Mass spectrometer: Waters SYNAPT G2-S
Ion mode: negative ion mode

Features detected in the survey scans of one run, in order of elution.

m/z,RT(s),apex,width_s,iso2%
332.917,796,8.0e3,24,-
180.972,796,7.0e3,28,-
400.902,796,5.7e3,20,9
468.888,796,5.3e3,15,-
484.861,796,5.1e3,24,17
552.846,796,4.6e3,15,20
636.805,796,4.4e3,20,22
620.832,796,4.3e3,15,-
568.821,796,4.1e3,40,27
704.790,796,3.9e3,15,22
788.750,796,3.9e3,20,40
720.764,796,3.8e3,20,33
772.776,796,3.6e3,15,-
316.943,799,1.1e4,15,-
384.929,799,5.9e3,15,-
452.914,799,4.1e3,12,-
536.873,799,4.1e3,15,-
840.760,799,3.6e3,15,-
756.802,799,3.4e3,12,-
604.857,799,3.3e3,12,-
688.816,799,3.3e3,12,-
672.841,799,2.1e3,12,-
824.787,799,2.0e3,12,-
421.219,803,5.1e4,15,6
325.179,803,6.2e3,15,-
489.203,803,4.1e3,12,-
187.940,808,3.7e3,25,-
231.929,808,2.5e3,17,-
134.865,808,2.2e3,17,-
132.867,808,1.8e3,24,-
157.931,808,1.8e3,13,-
116.928,811,2.3e4,16,-
125.873,811,6.1e3,12,-
127.870,811,3.8e3,12,-
134.894,811,3.2e3,28,-
117.928,811,2.9e3,16,-
219.843,811,2.9e3,12,-
221.840,811,2.1e3,12,-
224.060,816,3.3e3,16,-
135.901,816,2.7e3,23,-
145.930,819,2.1e4,33,-
235.924,819,1.1e4,28,-
352.849,819,7.4e3,28,-
101.941,819,6.3e3,36,-
420.834,819,3.9e3,36,-
151.923,819,3.4e3,44,-
262.856,819,3.3e3,28,-
356.826,819,2.7e3,36,-
190.927,824,2.3e3,36,-
146.937,824,2.0e3,28,-
207.930,824,1.9e3,48,-
195.912,827,3.7e3,60,-
